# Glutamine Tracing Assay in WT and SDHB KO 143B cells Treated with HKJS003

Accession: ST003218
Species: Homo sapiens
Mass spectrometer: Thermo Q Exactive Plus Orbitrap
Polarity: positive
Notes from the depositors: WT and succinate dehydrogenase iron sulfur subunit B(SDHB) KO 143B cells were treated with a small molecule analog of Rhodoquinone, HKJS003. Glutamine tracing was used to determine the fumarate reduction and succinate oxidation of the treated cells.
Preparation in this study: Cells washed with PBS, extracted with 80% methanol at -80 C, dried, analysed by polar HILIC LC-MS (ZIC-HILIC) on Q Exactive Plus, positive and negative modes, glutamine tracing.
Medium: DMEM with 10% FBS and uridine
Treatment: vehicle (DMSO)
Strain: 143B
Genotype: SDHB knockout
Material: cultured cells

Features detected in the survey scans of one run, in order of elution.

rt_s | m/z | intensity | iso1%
118 | 828.553 | 9.5e4 | -
118 | 778.575 | 8.8e4 | -
118 | 352.231 | 8.2e4 | -
118 | 468.390 | 8.1e4 | -
118 | 820.584 | 7.9e4 | -
118 | 728.559 | 6.8e4 | -
118 | 556.443 | 5.3e4 | -
120 | 854.570 | 4.6e5 | 44
120 | 858.598 | 2.0e5 | 68
120 | 82.956 | 2.0e5 | -
120 | 792.554 | 1.9e5 | 52
120 | 742.538 | 1.7e5 | 41
120 | 79.841 | 1.6e5 | -
120 | 86.952 | 1.5e5 | -
120 | 113.133 | 1.5e5 | -
120 | 704.556 | 1.1e5 | -
120 | 702.541 | 1.0e5 | -
120 | 822.598 | 8.4e4 | -
120 | 690.508 | 8.3e4 | -
120 | 209.154 | 5.9e4 | -
121 | 804.554 | 4.5e5 | 52
121 | 818.606 | 4.0e5 | 51
121 | 822.636 | 3.0e5 | 49
121 | 770.568 | 2.3e5 | 54
121 | 87.398 | 2.2e5 | -
121 | 860.617 | 1.9e5 | 61
121 | 796.583 | 1.5e5 | 53
121 | 82.732 | 1.5e5 | -
121 | 226.180 | 1.4e5 | -
121 | 740.558 | 1.2e5 | -
121 | 799.638 | 1.2e5 | -
121 | 800.578 | 1.2e5 | -
121 | 244.191 | 1.1e5 | -
121 | 496.421 | 1.0e5 | -
121 | 407.279 | 1.0e5 | -
121 | 89.618 | 1.0e5 | -
121 | 90.066 | 9.7e4 | -
121 | 92.509 | 9.2e4 | -
121 | 89.954 | 8.6e4 | -
121 | 764.560 | 8.5e4 | -
121 | 87.063 | 7.0e4 | -
121 | 864.645 | 6.8e4 | -
121 | 452.395 | 6.7e4 | -
121 | 817.646 | 6.7e4 | -
121 | 88.065 | 6.4e4 | -
121 | 884.613 | 6.1e4 | -
121 | 92.733 | 6.1e4 | -
121 | 842.588 | 5.7e4 | -
123 | 87.511 | 4.5e5 | -
123 | 754.538 | 4.1e5 | 56
123 | 81.506 | 3.7e5 | -
123 | 775.603 | 3.3e5 | -
123 | 800.616 | 3.2e5 | -
123 | 84.397 | 3.1e5 | -
123 | 720.551 | 2.9e5 | 47
123 | 87.176 | 2.6e5 | -
123 | 778.538 | 2.2e5 | 53
123 | 408.368 | 2.1e5 | -
123 | 776.581 | 2.1e5 | 49
123 | 81.393 | 2.0e5 | -
123 | 84.284 | 1.8e5 | -
123 | 798.598 | 1.8e5 | 53
123 | 862.631 | 1.5e5 | 46
123 | 728.523 | 1.5e5 | -
123 | 692.523 | 1.4e5 | -
123 | 449.348 | 1.3e5 | -
123 | 81.617 | 1.2e5 | -
123 | 85.399 | 1.1e5 | -
123 | 81.171 | 1.0e5 | -
123 | 824.580 | 1.0e5 | -
123 | 505.412 | 9.9e4 | -
123 | 424.363 | 9.8e4 | -
123 | 87.623 | 9.7e4 | -
123 | 85.846 | 9.7e4 | -
123 | 78.504 | 9.2e4 | -
123 | 826.594 | 9.1e4 | -
123 | 798.563 | 9.0e4 | -
123 | 338.342 | 9.0e4 | -
123 | 512.416 | 8.3e4 | -
123 | 326.306 | 8.1e4 | -
123 | 88.289 | 7.4e4 | -
123 | 702.508 | 6.9e4 | -
123 | 82.843 | 6.6e4 | -
123 | 84.061 | 5.9e4 | -
123 | 84.843 | 5.1e4 | -
123 | 90.178 | 4.7e4 | -
123 | 196.649 | 4.4e4 | -
124 | 354.091 | 3.9e5 | 25
124 | 421.317 | 3.5e5 | 35
124 | 611.185 | 3.2e5 | 60
124 | 79.841 | 2.6e5 | -
124 | 391.341 | 2.1e5 | -
124 | 738.575 | 2.1e5 | 29
124 | 84.732 | 2.0e5 | -
124 | 125.000 | 1.7e5 | -
124 | 710.551 | 1.6e5 | -
124 | 308.279 | 1.2e5 | -
124 | 336.311 | 1.0e5 | -
124 | 78.280 | 9.8e4 | -
124 | 82.952 | 9.2e4 | -
124 | 372.244 | 9.2e4 | -
124 | 714.543 | 8.3e4 | -
124 | 85.842 | 7.6e4 | -
124 | 415.212 | 7.1e4 | -
124 | 540.447 | 5.7e4 | -
124 | 466.411 | 5.3e4 | -
124 | 824.614 | 4.6e4 | -
125 | 246.152 | 2.0e5 | -
125 | 304.176 | 1.4e5 | -
125 | 113.060 | 1.2e5 | -
125 | 404.207 | 1.2e5 | -
125 | 664.528 | 1.1e5 | -
125 | 79.953 | 1.1e5 | -
125 | 782.602 | 9.8e4 | -
125 | 291.253 | 9.8e4 | -
125 | 432.238 | 9.0e4 | -
125 | 780.588 | 7.9e4 | -
125 | 688.525 | 7.1e4 | -
127 | 171.138 | 2.3e5 | -
127 | 243.183 | 1.8e5 | -
127 | 345.275 | 1.7e5 | -
127 | 331.227 | 1.6e5 | -
127 | 387.180 | 1.6e5 | -
127 | 83.067 | 1.5e5 | -
127 | 277.200 | 1.3e5 | -
127 | 369.352 | 1.3e5 | -
127 | 361.237 | 1.2e5 | -
127 | 212.118 | 1.0e5 | -
127 | 286.274 | 9.9e4 | -
127 | 662.512 | 7.7e4 | -
127 | 263.133 | 6.5e4 | -
127 | 95.086 | 6.1e4 | -
128 | 82.956 | 3.5e5 | -
128 | 765.601 | 2.4e5 | 61
128 | 367.132 | 2.3e5 | -
128 | 526.314 | 2.3e5 | -
128 | 78.175 | 1.8e5 | -
128 | 801.619 | 1.7e5 | -
128 | 634.481 | 1.6e5 | -
128 | 343.227 | 1.4e5 | -
128 | 606.450 | 1.3e5 | -
128 | 373.237 | 1.3e5 | -
128 | 729.591 | 1.2e5 | -
128 | 824.650 | 1.0e5 | -
128 | 749.583 | 9.0e4 | -
128 | 87.624 | 7.9e4 | -
128 | 539.164 | 6.9e4 | -
128 | 109.102 | 6.7e4 | -
128 | 383.218 | 5.7e4 | -
128 | 365.207 | 5.5e4 | -
130 | 524.299 | 3.4e5 | 30
130 | 684.203 | 3.0e5 | -
130 | 183.078 | 1.9e5 | -
130 | 550.351 | 1.8e5 | -
130 | 601.335 | 1.2e5 | -
130 | 316.321 | 1.1e5 | -
130 | 776.608 | 9.8e4 | -
130 | 140.011 | 9.5e4 | -
130 | 608.465 | 7.2e4 | -
130 | 190.144 | 6.6e4 | -
130 | 130.164 | 6.3e4 | -
130 | 86.070 | 4.9e4 | -
131 | 269.165 | 3.5e5 | 23
131 | 689.559 | 2.4e5 | -
131 | 228.196 | 1.6e5 | -
131 | 98.985 | 1.4e5 | -
131 | 583.325 | 1.1e5 | -
131 | 599.320 | 1.1e5 | -
131 | 581.310 | 9.3e4 | -
131 | 233.154 | 8.0e4 | -
133 | 272.131 | 3.2e5 | -
133 | 480.309 | 2.9e5 | 21
133 | 550.387 | 2.8e5 | 36
133 | 506.361 | 2.1e5 | -
133 | 78.175 | 1.9e5 | -
133 | 502.293 | 1.1e5 | -
133 | 536.408 | 1.1e5 | -
133 | 428.374 | 9.3e4 | -
133 | 78.286 | 8.1e4 | -
133 | 538.388 | 7.4e4 | -
133 | 636.496 | 7.1e4 | -
133 | 172.170 | 6.7e4 | -
133 | 195.138 | 5.7e4 | -
134 | 436.355 | 4.1e5 | 37
134 | 482.325 | 2.9e5 | 30
134 | 221.154 | 2.1e5 | -
134 | 685.204 | 1.9e5 | 71
134 | 546.356 | 1.8e5 | 32
134 | 438.298 | 1.8e5 | -
134 | 426.358 | 1.7e5 | -
134 | 494.361 | 1.5e5 | -
134 | 570.356 | 1.2e5 | -
134 | 568.340 | 1.2e5 | -
134 | 811.667 | 1.1e5 | -
134 | 142.032 | 9.7e4 | -
134 | 251.164 | 9.0e4 | -
134 | 97.065 | 5.6e4 | -
134 | 181.122 | 5.3e4 | -
136 | 352.133 | 4.1e5 | -
136 | 544.340 | 2.9e5 | 23
136 | 466.330 | 2.8e5 | 24
136 | 288.290 | 2.7e5 | -
136 | 400.342 | 2.1e5 | 32
136 | 510.357 | 2.1e5 | -
136 | 307.111 | 1.7e5 | -
136 | 189.069 | 1.5e5 | -
136 | 454.293 | 1.3e5 | -
136 | 399.358 | 1.2e5 | -
136 | 373.062 | 1.2e5 | -
136 | 731.606 | 1.1e5 | -
136 | 251.185 | 1.0e5 | -
136 | 800.651 | 9.1e4 | -
136 | 832.240 | 8.7e4 | -
136 | 536.372 | 7.7e4 | -
136 | 204.105 | 6.7e4 | -
136 | 802.626 | 6.7e4 | -
136 | 317.189 | 6.5e4 | -
137 | 520.340 | 2.6e5 | -
137 | 500.353 | 1.7e5 | -
137 | 759.223 | 1.3e5 | 75
137 | 508.341 | 1.3e5 | -
137 | 123.081 | 1.1e5 | -
137 | 690.566 | 6.1e4 | -
138 | 408.324 | 3.1e5 | -
138 | 422.339 | 1.0e5 | -
138 | 432.324 | 8.0e4 | -
138 | 812.673 | 6.6e4 | -
138 | 725.557 | 5.1e4 | -
140 | 813.684 | 4.3e5 | 52
140 | 274.274 | 3.3e5 | -
140 | 518.323 | 1.4e5 | -
140 | 230.248 | 1.4e5 | -
140 | 493.377 | 1.3e5 | -
140 | 188.143 | 9.4e4 | -
140 | 761.618 | 8.6e4 | -
140 | 504.343 | 7.0e4 | -
140 | 353.048 | 6.6e4 | -
140 | 289.293 | 6.6e4 | -
140 | 452.314 | 6.4e4 | -
140 | 240.142 | 6.3e4 | -
141 | 371.327 | 4.4e5 | 21
141 | 298.274 | 3.3e5 | 23
141 | 180.102 | 2.8e5 | -
141 | 120.081 | 1.8e5 | -
141 | 758.222 | 1.7e5 | -
141 | 491.361 | 1.3e5 | -
141 | 476.307 | 1.1e5 | -
141 | 411.358 | 7.1e4 | -
141 | 146.118 | 6.9e4 | -
141 | 385.343 | 5.3e4 | -
141 | 802.666 | 5.2e4 | -
141 | 201.160 | 4.2e4 | -
143 | 468.309 | 3.7e5 | 26
143 | 226.180 | 3.5e5 | -
143 | 244.191 | 2.5e5 | -
143 | 785.652 | 7.2e4 | -
143 | 130.164 | 6.1e4 | -
143 | 272.107 | 5.2e4 | -
143 | 792.554 | 4.2e4 | -
144 | 280.264 | 1.6e5 | -
144 | 432.280 | 1.4e5 | -
144 | 190.090 | 7.6e4 | -
144 | 190.032 | 5.4e4 | -
144 | 748.527 | 4.0e4 | -
144 | 119.084 | 3.7e4 | -
146 | 388.254 | 2.0e5 | -
146 | 286.274 | 1.6e5 | -
146 | 240.232 | 1.5e5 | -
146 | 272.258 | 1.5e5 | -
146 | 164.074 | 1.1e5 | -
146 | 246.243 | 1.1e5 | -
146 | 268.263 | 9.9e4 | -
146 | 194.085 | 9.5e4 | -
146 | 168.978 | 7.9e4 | -
146 | 787.666 | 6.9e4 | -
146 | 265.112 | 6.3e4 | -
146 | 383.218 | 5.5e4 | -
146 | 191.129 | 4.1e4 | -
147 | 344.228 | 2.2e5 | -
147 | 316.285 | 1.2e5 | -
147 | 254.248 | 1.0e5 | -
147 | 245.186 | 9.7e4 | -
147 | 202.217 | 8.4e4 | -
147 | 185.201 | 4.3e4 | -
149 | 219.113 | 2.4e5 | -
149 | 202.086 | 1.6e5 | -
149 | 265.130 | 7.0e4 | -
149 | 833.241 | 5.9e4 | -
149 | 342.239 | 5.5e4 | -
149 | 212.165 | 5.1e4 | -
149 | 314.269 | 3.1e4 | -
150 | 176.074 | 4.0e5 | -
150 | 300.202 | 2.1e5 | -
150 | 283.175 | 1.4e5 | -
150 | 184.061 | 1.3e5 | -
150 | 284.197 | 1.1e5 | -
150 | 136.076 | 6.2e4 | -
150 | 163.123 | 3.9e4 | -
151 | 239.139 | 3.9e5 | -
151 | 302.305 | 3.8e5 | 20
151 | 528.180 | 2.9e5 | -
151 | 196.097 | 1.7e5 | -
151 | 353.117 | 1.6e5 | -
151 | 194.081 | 1.3e5 | -
151 | 261.069 | 1.3e5 | -
151 | 231.170 | 1.1e5 | -
151 | 256.175 | 1.0e5 | -
151 | 186.113 | 9.4e4 | -
151 | 414.333 | 8.8e4 | -
151 | 134.064 | 7.6e4 | -
151 | 328.223 | 7.2e4 | -
151 | 292.108 | 6.9e4 | -
151 | 222.112 | 6.4e4 | -
151 | 326.378 | 5.3e4 | -
151 | 220.097 | 5.2e4 | -
151 | 229.155 | 4.3e4 | -
151 | 204.123 | 3.8e4 | -
151 | 185.129 | 3.0e4 | -
153 | 133.086 | 5.0e4 | -
153 | 174.112 | 3.5e4 | -
154 | 195.123 | 4.6e5 | -
154 | 416.373 | 6.6e4 | -
154 | 297.242 | 3.7e4 | -
154 | 121.088 | 3.1e4 | -
156 | 118.082 | 5.0e4 | -
156 | 515.170 | 4.8e4 | -
156 | 798.541 | 4.5e4 | -
156 | 533.443 | 4.3e4 | -
156 | 208.133 | 3.2e4 | -
156 | 214.099 | 3.1e4 | -
157 | 223.123 | 1.2e5 | -
157 | 154.990 | 1.0e5 | -
157 | 824.555 | 3.0e4 | -
159 | 125.082 | 5.9e4 | -
159 | 183.092 | 5.6e4 | -
159 | 118.090 | 4.5e4 | -
159 | 761.220 | 4.1e4 | -
159 | 131.156 | 3.8e4 | -
159 | 74.099 | 3.4e4 | -
159 | 120.091 | 3.4e4 | -
159 | 255.196 | 3.3e4 | -
159 | 259.190 | 3.2e4 | -
159 | 84.064 | 3.0e4 | -
160 | 203.184 | 3.3e4 | -
160 | 82.066 | 3.1e4 | -
162 | 186.059 | 3.7e4 | -
162 | 134.071 | 2.9e4 | -
162 | 139.988 | 2.5e4 | -
163 | 267.145 | 2.8e5 | -
163 | 167.016 | 5.2e4 | -
163 | 155.118 | 4.3e4 | -
163 | 72.045 | 3.3e4 | -
165 | 105.045 | 1.1e5 | -
165 | 145.097 | 3.6e4 | -
165 | 161.096 | 3.1e4 | -
165 | 131.165 | 2.6e4 | -
165 | 149.082 | 2.1e4 | -
166 | 246.076 | 4.3e5 | 18
166 | 72.081 | 2.3e5 | -
166 | 192.138 | 1.2e5 | -
166 | 126.103 | 3.6e4 | -
166 | 147.078 | 2.9e4 | -
166 | 907.260 | 2.6e4 | -
168 | 162.058 | 1.9e5 | -
168 | 560.471 | 7.3e4 | -
168 | 146.154 | 4.4e4 | -
168 | 268.149 | 3.5e4 | -
168 | 183.149 | 3.4e4 | -
168 | 188.111 | 2.4e4 | -
168 | 245.150 | 2.3e4 | -
169 | 132.081 | 4.6e4 | -
169 | 313.366 | 4.1e4 | -
169 | 186.222 | 2.9e4 | -
170 | 272.295 | 6.6e4 | -
170 | 527.435 | 3.8e4 | -
172 | 169.076 | 3.0e5 | 11
172 | 118.091 | 4.6e4 | -
172 | 561.475 | 3.0e4 | -
173 | 332.331 | 1.5e5 | -
173 | 168.113 | 2.6e4 | -
175 | 89.060 | 5.3e4 | -
175 | 291.102 | 4.0e4 | -
175 | 246.152 | 3.6e4 | -
175 | 340.394 | 3.2e4 | -
176 | 168.123 | 4.5e4 | -
176 | 188.129 | 3.4e4 | -
176 | 136.100 | 2.0e4 | -
178 | 312.363 | 1.6e5 | -
178 | 333.335 | 3.7e4 | -
178 | 351.330 | 3.4e4 | -
178 | 406.263 | 2.7e4 | -
179 | 147.078 | 2.8e4 | -
179 | 520.333 | 2.6e4 | -
181 | 163.076 | 2.6e4 | -
182 | 218.081 | 1.2e5 | -
182 | 206.139 | 8.0e4 | -
182 | 132.166 | 4.4e4 | -
182 | 101.116 | 3.2e4 | -
182 | 363.311 | 3.1e4 | -
184 | 304.300 | 2.9e5 | 28
